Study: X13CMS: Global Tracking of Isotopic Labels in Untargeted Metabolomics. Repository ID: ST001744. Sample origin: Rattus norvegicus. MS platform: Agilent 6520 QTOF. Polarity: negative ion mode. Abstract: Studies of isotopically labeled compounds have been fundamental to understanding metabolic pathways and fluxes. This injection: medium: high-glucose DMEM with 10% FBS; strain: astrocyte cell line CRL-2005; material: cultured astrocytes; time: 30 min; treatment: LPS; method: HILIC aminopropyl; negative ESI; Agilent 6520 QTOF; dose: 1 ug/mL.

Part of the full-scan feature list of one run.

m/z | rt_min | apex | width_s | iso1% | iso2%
222.048 | 23.50 | 7.8e3 | 72 | - | -
194.987 | 23.52 | 5.3e3 | 63 | - | -
341.024 | 23.52 | 4.1e3 | 58 | - | -
352.878 | 23.52 | 2.4e3 | 15 | - | -
262.974 | 23.53 | 3.1e3 | 58 | - | -
309.077 | 23.53 | 2.9e3 | 53 | - | -
474.900 | 23.53 | 2.4e3 | 35 | - | -
210.961 | 23.55 | 7.1e3 | 53 | - | -
282.910 | 23.55 | 2.6e3 | 8 | - | -
143.978 | 23.56 | 2.8e3 | 59 | - | -
278.947 | 23.58 | 7.1e3 | 56 | - | -
420.848 | 23.58 | 2.5e3 | 10 | - | -
448.847 | 23.58 | 2.3e3 | 8 | - | -
409.011 | 23.59 | 3.9e3 | 57 | - | -
393.037 | 23.59 | 2.7e3 | 61 | - | -
270.880 | 23.61 | 4.6e3 | 50 | - | -
268.902 | 23.61 | 2.5e3 | 9 | - | -
394.858 | 23.62 | 2.4e3 | 23 | - | -
294.922 | 23.64 | 7.3e3 | 54 | - | -
325.050 | 23.64 | 5.4e3 | 60 | - | -
346.933 | 23.64 | 2.8e3 | 65 | - | -
614.797 | 23.64 | 2.3e3 | 26 | - | -
310.895 | 23.67 | 4.1e3 | 34 | - | -
258.067 | 23.67 | 2.5e3 | 55 | - | -
476.997 | 23.67 | 2.4e3 | 53 | - | -
492.971 | 23.69 | 2.5e3 | 57 | - | -
350.891 | 23.70 | 3.1e3 | 49 | - | -
530.833 | 23.70 | 2.7e3 | 11 | - | -
378.883 | 23.72 | 5.1e3 | 52 | - | -
362.909 | 23.72 | 4.9e3 | 60 | - | -
238.022 | 23.72 | 3.7e3 | 71 | - | -
100.964 | 23.72 | 3.3e3 | 71 | - | -
286.854 | 23.72 | 2.3e3 | 36 | - | -
446.869 | 23.75 | 2.9e3 | 52 | - | -
268.893 | 23.75 | 2.9e3 | 13 | - | -
530.829 | 23.77 | 2.9e3 | 34 | - | -
225.060 | 23.77 | 2.4e3 | 84 | - | -
84.991 | 23.78 | 4.7e3 | 77 | - | -
584.801 | 23.80 | 2.6e3 | 23 | - | -
272.876 | 23.80 | 2.5e3 | 51 | - | -
506.798 | 23.81 | 2.2e3 | 28 | - | -
354.844 | 23.83 | 3.1e3 | 46 | - | -
422.831 | 23.83 | 2.6e3 | 29 | - | -
462.840 | 23.83 | 2.5e3 | 39 | - | -
137.035 | 23.84 | 4.6e3 | 58 | - | -
338.868 | 23.84 | 3.7e3 | 31 | - | -
254.906 | 23.84 | 3.6e3 | 61 | - | -
352.860 | 23.86 | 2.4e3 | 8 | - | -
168.951 | 23.87 | 2.3e3 | 58 | - | -
266.930 | 23.89 | 2.7e3 | 62 | - | -
252.912 | 23.91 | 4.8e3 | 48 | - | -
282.905 | 23.91 | 3.5e3 | 40 | - | -
514.855 | 23.91 | 2.6e3 | 60 | - | -
434.852 | 23.91 | 2.4e3 | 35 | - | -
424.985 | 23.94 | 2.3e3 | 53 | - | -
298.880 | 23.97 | 2.6e3 | 30 | - | -
490.817 | 23.97 | 2.4e3 | 38 | - | -
113.988 | 23.98 | 5.0e3 | 55 | - | -
129.962 | 23.98 | 4.2e3 | 50 | - | -
570.773 | 23.98 | 3.6e3 | 38 | - | -
268.888 | 23.98 | 3.3e3 | 25 | - | -
352.854 | 23.98 | 2.4e3 | 10 | - | -
638.756 | 23.98 | 2.4e3 | 44 | - | -
404.860 | 24.00 | 3.3e3 | 46 | - | -
488.822 | 24.00 | 3.1e3 | 43 | - | -
568.823 | 24.00 | 2.3e3 | 38 | - | -
518.810 | 24.00 | 2.2e3 | 25 | - | -
600.778 | 24.02 | 3.6e3 | 36 | - | -
301.235 | 24.02 | 3.0e3 | 90 | - | -
130.958 | 24.03 | 1.0e4 | 56 | - | -
516.818 | 24.03 | 5.2e3 | 38 | - | -
336.874 | 24.03 | 5.1e3 | 41 | - | -
448.833 | 24.03 | 4.7e3 | 36 | - | -
532.796 | 24.03 | 3.7e3 | 33 | - | -
236.938 | 24.03 | 3.6e3 | 50 | - | -
420.837 | 24.03 | 3.5e3 | 40 | - | -
178.941 | 24.03 | 2.4e3 | 53 | - | -
486.822 | 24.03 | 2.3e3 | 10 | - | -
296.882 | 24.05 | 1.0e4 | 36 | - | -
212.920 | 24.05 | 7.1e3 | 38 | - | -
189.039 | 24.05 | 5.0e3 | 45 | - | -
366.868 | 24.05 | 3.0e3 | 39 | - | -
554.794 | 24.05 | 2.8e3 | 49 | - | -
364.869 | 24.06 | 1.1e4 | 38 | - | -
248.959 | 24.06 | 7.1e3 | 44 | - | -
668.761 | 24.08 | 2.8e3 | 33 | - | -
362.083 | 24.09 | 2.8e3 | 26 | - | -
348.893 | 24.11 | 1.1e4 | 40 | - | -
380.849 | 24.11 | 4.3e3 | 35 | - | -
500.841 | 24.11 | 4.2e3 | 40 | - | -
386.022 | 24.11 | 3.2e3 | 18 | - | -
332.919 | 24.12 | 6.0e3 | 38 | - | -
91.004 | 24.14 | 5.0e3 | 39 | - | -
416.881 | 24.14 | 3.8e3 | 31 | - | -
432.856 | 24.16 | 5.6e3 | 36 | - | -
320.899 | 24.16 | 3.8e3 | 45 | - | -
584.801 | 24.16 | 3.7e3 | 26 | - | -
103.039 | 24.19 | 7.9e3 | 18 | - | -
370.049 | 24.19 | 4.2e3 | 21 | - | -
346.107 | 24.19 | 2.4e3 | 19 | - | -
116.071 | 24.20 | 3.5e3 | 519 | - | -
278.122 | 24.22 | 6.4e3 | 40 | - | -
46.002 | 24.22 | 2.8e3 | 63 | - | -
531.867 | 24.27 | 2.4e3 | 11 | - | -
447.906 | 24.28 | 4.5e3 | 12 | - | -
431.930 | 24.28 | 4.0e3 | 13 | - | -
379.918 | 24.28 | 3.9e3 | 8 | - | -
515.891 | 24.28 | 3.0e3 | 12 | - | -
363.943 | 24.30 | 6.9e3 | 13 | - | -
347.968 | 24.30 | 5.7e3 | 13 | - | -
307.147 | 24.30 | 5.1e3 | 82 | - | -
310.898 | 24.30 | 2.4e3 | 6 | - | -
317.938 | 24.31 | 3.7e3 | 12 | - | -
514.962 | 24.31 | 2.7e3 | 10 | - | -
530.940 | 24.31 | 2.6e3 | 12 | - | -
279.982 | 24.33 | 7.1e3 | 15 | - | -
264.007 | 24.33 | 5.2e3 | 15 | - | -
295.957 | 24.33 | 4.4e3 | 13 | - | -
431.002 | 24.33 | 3.4e3 | 14 | - | -
369.125 | 24.33 | 2.3e3 | 22 | - | -
446.979 | 24.34 | 4.4e3 | 16 | - | -
233.977 | 24.34 | 4.4e3 | 25 | - | -
461.920 | 24.34 | 2.5e3 | 13 | - | -
301.967 | 24.34 | 2.3e3 | 13 | - | -
308.939 | 24.36 | 3.7e3 | 16 | - | -
445.944 | 24.36 | 2.8e3 | 15 | - | -
390.941 | 24.36 | 2.4e3 | 34 | - | -
249.953 | 24.36 | 2.4e3 | 23 | - | -
324.917 | 24.36 | 2.3e3 | 10 | - | -
224.978 | 24.38 | 6.2e3 | 73 | - | -
240.952 | 24.38 | 2.6e3 | 29 | - | -
144.973 | 24.39 | 5.6e3 | 27 | - | -
377.961 | 24.39 | 4.4e3 | 16 | - | -
361.983 | 24.39 | 3.5e3 | 13 | - | -
292.964 | 24.39 | 3.4e3 | 15 | - | -
187.991 | 24.39 | 2.9e3 | 43 | - | -
393.938 | 24.39 | 2.6e3 | 4 | - | -
459.959 | 24.39 | 2.5e3 | 20 | - | -
203.964 | 24.41 | 2.8e3 | 39 | - | -
338.931 | 24.41 | 2.7e3 | 8 | - | -
218.003 | 24.41 | 2.4e3 | 27 | - | -
528.976 | 24.41 | 2.3e3 | 19 | - | -
278.023 | 24.42 | 4.5e3 | 36 | - | -
185.993 | 24.44 | 7.6e3 | 40 | - | -
363.017 | 24.44 | 5.5e3 | 29 | 27 | -
256.021 | 24.47 | 3.6e3 | 41 | - | -
309.975 | 24.47 | 3.5e3 | 23 | - | -
293.998 | 24.48 | 6.0e3 | 34 | - | -
391.976 | 24.48 | 5.6e3 | 36 | - | -
460.994 | 24.48 | 5.1e3 | 29 | - | -
302.143 | 24.48 | 3.1e3 | 36 | - | -
473.975 | 24.48 | 3.1e3 | 9 | - | -
324.126 | 24.48 | 2.9e3 | 36 | - | -
376.000 | 24.50 | 4.1e3 | 38 | - | -
476.978 | 24.50 | 3.0e3 | 17 | - | -
530.013 | 24.52 | 3.5e3 | 26 | - | -
352.943 | 24.52 | 2.8e3 | 6 | - | -
407.956 | 24.53 | 3.1e3 | 22 | - | -
558.974 | 24.53 | 3.0e3 | 28 | - | -
332.985 | 24.53 | 2.6e3 | 32 | - | -
514.039 | 24.53 | 2.4e3 | 22 | - | -
559.996 | 24.55 | 2.4e3 | 25 | - | -
393.005 | 24.56 | 5.8e3 | 25 | - | -
378.995 | 24.56 | 4.7e3 | 17 | - | -
347.043 | 24.56 | 3.3e3 | 32 | - | -
305.083 | 24.56 | 3.3e3 | 32 | - | -
542.996 | 24.56 | 3.2e3 | 24 | - | -
597.075 | 24.56 | 3.0e3 | 23 | - | -
447.053 | 24.56 | 2.7e3 | 8 | - | -
462.027 | 24.58 | 8.7e3 | 23 | - | -
240.047 | 24.58 | 5.7e3 | 42 | - | -
201.967 | 24.58 | 5.7e3 | 38 | - | -
490.981 | 24.58 | 3.4e3 | 22 | - | -
489.958 | 24.58 | 3.3e3 | 36 | - | -
629.019 | 24.58 | 2.6e3 | 16 | - | -
613.048 | 24.59 | 5.0e3 | 21 | - | -
258.075 | 24.59 | 2.3e3 | 30 | - | -
308.095 | 24.61 | 6.3e3 | 35 | - | -
165.990 | 24.61 | 5.1e3 | 42 | - | -
430.079 | 24.61 | 4.7e3 | 25 | - | -
445.018 | 24.61 | 3.7e3 | 30 | - | -
317.013 | 24.61 | 3.6e3 | 32 | - | -
528.054 | 24.61 | 2.9e3 | 23 | - | -
475.008 | 24.62 | 6.3e3 | 28 | - | -
544.026 | 24.62 | 3.6e3 | 23 | - | -
292.039 | 24.64 | 7.6e3 | 38 | - | -
377.032 | 24.64 | 7.1e3 | 28 | 21 | -
323.986 | 24.64 | 6.4e3 | 37 | - | -
247.992 | 24.64 | 4.5e3 | 41 | - | -
421.963 | 24.64 | 4.0e3 | 40 | - | -
144.065 | 24.64 | 2.9e3 | 39 | - | -
314.117 | 24.64 | 2.8e3 | 36 | - | -
224.022 | 24.66 | 5.2e3 | 46 | - | -
321.054 | 24.66 | 3.2e3 | 28 | - | -
641.995 | 24.66 | 2.3e3 | 19 | - | -
340.104 | 24.67 | 9.3e3 | 33 | - | -
150.016 | 24.69 | 6.5e3 | 42 | - | -
473.978 | 24.69 | 3.8e3 | 41 | - | -
354.120 | 24.69 | 3.5e3 | 28 | - | -
352.942 | 24.70 | 3.1e3 | 6 | - | -
263.967 | 24.70 | 2.4e3 | 16 | - | -
572.984 | 24.72 | 3.4e3 | 22 | - | -
339.120 | 24.72 | 2.6e3 | 8 | - | -
405.989 | 24.73 | 8.8e3 | 38 | - | -
390.015 | 24.73 | 6.9e3 | 39 | - | -
361.059 | 24.73 | 4.4e3 | 26 | - | -
232.019 | 24.73 | 2.6e3 | 38 | - | -
339.123 | 24.73 | 2.4e3 | 13 | - | -
407.967 | 24.75 | 2.4e3 | 20 | - | -
459.034 | 24.77 | 4.3e3 | 29 | 23 | -
472.018 | 24.77 | 2.6e3 | 40 | - | -
557.009 | 24.78 | 3.5e3 | 25 | - | -
503.968 | 24.80 | 4.3e3 | 40 | - | -
329.994 | 24.80 | 2.4e3 | 41 | - | -
345.971 | 24.83 | 3.3e3 | 28 | - | -
487.992 | 24.84 | 5.2e3 | 38 | - | -
305.078 | 24.89 | 2.3e3 | 11 | - | -
374.041 | 24.92 | 2.5e3 | 39 | - | -
585.966 | 24.94 | 2.4e3 | 43 | - | -
130.086 | 25.02 | 4.4e3 | 610 | - | -
132.945 | 25.02 | 2.8e3 | 72 | - | -
323.140 | 25.05 | 2.5e3 | 62 | - | -
474.934 | 25.05 | 2.5e3 | 8 | - | -
209.003 | 25.06 | 5.3e3 | 84 | - | -
270.097 | 25.06 | 2.3e3 | 14 | - | -
352.942 | 25.09 | 6.3e3 | 56 | - | -
322.958 | 25.09 | 5.2e3 | 68 | - | -
436.936 | 25.09 | 2.5e3 | 31 | - | -
306.979 | 25.11 | 5.8e3 | 70 | - | -
254.966 | 25.12 | 8.5e3 | 75 | - | -
338.953 | 25.12 | 3.0e3 | 37 | - | -
502.940 | 25.12 | 2.3e3 | 36 | - | -
404.959 | 25.14 | 4.5e3 | 55 | - | -
434.945 | 25.16 | 6.9e3 | 55 | 17 | -
116.972 | 25.16 | 5.1e3 | 62 | - | -
420.941 | 25.16 | 3.7e3 | 32 | - | -
532.920 | 25.16 | 2.8e3 | 43 | - | -
458.955 | 25.16 | 2.3e3 | 17 | - | -
310.932 | 25.16 | 2.2e3 | 47 | - | -
255.103 | 25.17 | 3.4e3 | 101 | - | -
291.005 | 25.17 | 3.3e3 | 57 | - | -
474.938 | 25.17 | 3.0e3 | 18 | - | -
360.977 | 25.17 | 2.5e3 | 9 | - | -
143.020 | 25.19 | 7.6e3 | 148 | - | -
516.947 | 25.19 | 3.7e3 | 56 | - | -
500.973 | 25.19 | 3.6e3 | 44 | - | -
388.980 | 25.20 | 2.9e3 | 50 | - | -
171.026 | 25.22 | 3.8e3 | 69 | - | -
402.997 | 25.25 | 6.5e3 | 68 | 16 | -
392.935 | 25.25 | 3.4e3 | 58 | - | -
236.066 | 25.25 | 2.2e3 | 58 | - | -
376.960 | 25.27 | 4.8e3 | 68 | - | -
436.935 | 25.28 | 2.2e3 | 18 | - | -
305.021 | 25.30 | 8.2e3 | 170 | - | -
418.971 | 25.31 | 9.5e3 | 55 | - | -
294.959 | 25.31 | 5.1e3 | 86 | - | -
450.918 | 25.31 | 2.6e3 | 50 | - | -
196.982 | 25.33 | 4.8e3 | 320 | - | -
387.023 | 25.33 | 2.4e3 | 38 | - | -
598.948 | 25.34 | 2.5e3 | 58 | - | -
194.984 | 25.34 | 2.2e3 | 26 | - | -
278.983 | 25.36 | 3.9e3 | 153 | - | -
360.985 | 25.41 | 2.9e3 | 38 | - | -
75.009 | 25.41 | 2.2e3 | 36 | - | -
146.045 | 25.42 | 6.0e3 | 30 | - | -
185.077 | 25.44 | 4.4e3 | 31 | - | -
129.042 | 25.48 | 2.3e3 | 10 | - | -
270.086 | 25.52 | 2.9e3 | 6 | - | -
505.054 | 25.63 | 3.9e3 | 61 | - | -
257.067 | 25.67 | 4.6e3 | 7 | - | -
439.023 | 25.67 | 2.9e3 | 52 | - | -
307.146 | 25.67 | 2.7e3 | 66 | - | -
296.121 | 25.67 | 2.4e3 | 53 | - | -
393.062 | 25.67 | 2.3e3 | 77 | - | -
271.083 | 25.69 | 8.5e3 | 207 | - | -
341.049 | 25.69 | 4.3e3 | 65 | - | -
283.064 | 25.69 | 3.5e3 | 51 | - | -
203.054 | 25.70 | 2.6e3 | 37 | - | -
334.130 | 25.70 | 2.4e3 | 37 | - | -
311.062 | 25.70 | 2.3e3 | 28 | - | -
521.027 | 25.72 | 3.2e3 | 54 | - | -
295.087 | 25.72 | 2.3e3 | 22 | - | -
167.071 | 25.72 | 2.3e3 | 12 | - | -
225.096 | 25.73 | 1.0e4 | 46 | 15 | -
257.094 | 25.73 | 4.5e3 | 10 | - | -
229.062 | 25.77 | 9.1e3 | 83 | - | -
423.052 | 25.78 | 6.2e3 | 64 | - | -
411.160 | 25.78 | 4.3e3 | 45 | - | -
228.102 | 25.80 | 6.7e3 | 72 | - | -
257.104 | 25.80 | 4.3e3 | 5 | - | -
325.075 | 25.81 | 1.0e4 | 68 | 15 | -
309.102 | 25.81 | 9.5e3 | 77 | - | -
241.084 | 25.81 | 6.7e3 | 79 | - | -
509.134 | 25.81 | 2.5e3 | 38 | - | -
395.242 | 25.81 | 2.3e3 | 51 | - | -
407.078 | 25.83 | 6.9e3 | 69 | - | -
489.079 | 25.83 | 2.9e3 | 76 | - | -
395.186 | 25.84 | 3.6e3 | 49 | - | -
167.069 | 25.84 | 2.3e3 | 32 | - | -
270.075 | 25.86 | 4.3e3 | 22 | - | -
381.038 | 25.86 | 2.7e3 | 56 | - | -
425.235 | 25.86 | 2.4e3 | 60 | - | -
463.041 | 25.86 | 2.2e3 | 65 | - | -
365.066 | 25.88 | 2.7e3 | 53 | - | -
245.067 | 25.89 | 4.8e3 | 68 | - | -
192.068 | 25.89 | 3.9e3 | 137 | - | -
207.067 | 25.91 | 8.2e3 | 477 | - | -
493.162 | 25.91 | 2.6e3 | 46 | - | -
391.104 | 25.92 | 3.3e3 | 75 | - | -
372.184 | 25.92 | 2.3e3 | 71 | - | -
909.313 | 25.94 | 3.1e3 | 54 | 55 | -
279.036 | 25.94 | 2.3e3 | 39 | - | -
285.098 | 26.00 | 6.0e3 | 190 | - | -
203.049 | 26.00 | 2.3e3 | 15 | - | -
201.058 | 26.02 | 2.9e3 | 41 | - | -
525.302 | 26.02 | 2.4e3 | 42 | - | -
371.182 | 26.05 | 9.1e3 | 82 | - | -
185.083 | 26.06 | 6.2e3 | 143 | - | -
356.182 | 26.09 | 6.4e3 | 91 | - | -
267.091 | 26.09 | 3.2e3 | 59 | - | -
257.088 | 26.11 | 4.6e3 | 14 | - | -
358.170 | 26.14 | 3.9e3 | 90 | - | -
283.127 | 26.14 | 2.3e3 | 55 | - | -
277.120 | 26.16 | 2.5e3 | 124 | - | -
376.960 | 26.17 | 2.7e3 | 17 | - | -
227.198 | 26.19 | 2.9e3 | 8 | - | -
173.055 | 26.19 | 2.4e3 | 37 | - | -
295.086 | 26.22 | 2.4e3 | 6 | - | -
325.158 | 26.23 | 9.4e3 | 129 | - | -
314.183 | 26.25 | 2.6e3 | 20 | - | -
399.222 | 26.28 | 3.1e3 | 83 | - | -
193.052 | 26.30 | 9.8e3 | 182 | - | -
331.177 | 26.30 | 4.5e3 | 130 | - | -
196.070 | 26.30 | 3.2e3 | 69 | - | -
256.085 | 26.30 | 3.0e3 | 131 | - | -
257.068 | 26.31 | 5.3e3 | 6 | - | -
365.064 | 26.31 | 2.3e3 | 23 | - | -
263.067 | 26.31 | 2.3e3 | 36 | - | -
227.194 | 26.34 | 2.8e3 | 43 | - | -
441.232 | 26.36 | 3.2e3 | 84 | - | -
283.059 | 26.36 | 2.9e3 | 7 | - | -
270.095 | 26.52 | 2.5e3 | 25 | - | -
257.075 | 26.53 | 5.6e3 | 13 | - | -
263.011 | 26.59 | 2.3e3 | 13 | - | -
269.086 | 26.61 | 2.8e3 | 36 | - | -
151.025 | 26.64 | 6.0e3 | 54 | - | -
267.088 | 26.64 | 2.4e3 | 53 | - | -
299.007 | 26.64 | 2.2e3 | 11 | - | -
245.066 | 26.67 | 2.6e3 | 22 | - | -
161.044 | 26.72 | 3.0e3 | 187 | - | -
376.961 | 26.75 | 2.5e3 | 87 | - | -
239.064 | 26.77 | 2.3e3 | 94 | - | -
283.056 | 26.78 | 2.3e3 | 17 | - | -
343.150 | 26.86 | 2.5e3 | 72 | - | -
257.069 | 26.89 | 6.6e3 | 75 | - | -
167.068 | 26.99 | 2.5e3 | 122 | - | -
179.053 | 27.05 | 9.3e3 | 261 | 12 | -
254.964 | 27.19 | 3.2e3 | 26 | - | -
229.067 | 27.22 | 2.8e3 | 5 | - | -
203.024 | 27.24 | 2.5e3 | 15 | - | -
360.985 | 27.28 | 2.3e3 | 34 | - | -
254.961 | 27.44 | 2.8e3 | 155 | - | -
203.021 | 27.44 | 2.8e3 | 10 | - | -
278.983 | 27.55 | 3.1e3 | 32 | - | -
315.109 | 27.61 | 2.7e3 | 66 | - | -
269.085 | 27.66 | 5.8e3 | 65 | - | -
275.105 | 27.66 | 3.2e3 | 62 | - | -
118.049 | 27.67 | 7.9e3 | 334 | - | -
83.025 | 27.74 | 5.6e3 | 93 | - | -
301.094 | 27.74 | 5.6e3 | 75 | - | -
120.013 | 27.74 | 2.6e3 | 52 | - | -
283.032 | 27.82 | 3.3e3 | 10 | - | -
263.008 | 27.82 | 2.7e3 | 83 | - | -
87.009 | 27.94 | 9.5e3 | 115 | - | -
299.003 | 27.94 | 5.8e3 | 119 | - | -
278.985 | 27.94 | 2.5e3 | 9 | - | -
116.966 | 28.05 | 2.5e3 | 9 | - | -
1030.337 | 28.08 | 2.3e3 | 32 | - | -
198.968 | 28.10 | 2.6e3 | 24 | - | -
262.954 | 28.13 | 2.9e3 | 65 | - | -
285.098 | 28.13 | 2.9e3 | 8 | - | -
100.985 | 28.13 | 2.4e3 | 65 | - | -
176.043 | 28.14 | 2.3e3 | 113 | - | -
214.939 | 28.17 | 2.6e3 | 58 | - | -
158.997 | 28.21 | 6.1e3 | 51 | - | -
192.956 | 28.21 | 5.2e3 | 398 | - | -
56.996 | 28.21 | 3.2e3 | 54 | - | -
258.983 | 28.21 | 2.6e3 | 99 | - | -
278.983 | 28.21 | 2.3e3 | 142 | - | -
144.990 | 28.21 | 2.3e3 | 333 | - | -
181.008 | 28.24 | 7.6e3 | 304 | - | -
114.980 | 28.24 | 5.9e3 | 298 | - | -
174.991 | 28.25 | 6.9e3 | 77 | - | -
116.965 | 28.28 | 3.2e3 | 70 | - | -
182.055 | 28.35 | 3.3e3 | 69 | - | -
203.021 | 28.44 | 5.2e3 | 94 | - | -
247.040 | 28.47 | 2.4e3 | 53 | - | -
161.045 | 28.49 | 2.4e3 | 168 | - | -
236.990 | 28.52 | 5.5e3 | 87 | - | -
243.072 | 28.53 | 2.4e3 | 80 | - | -
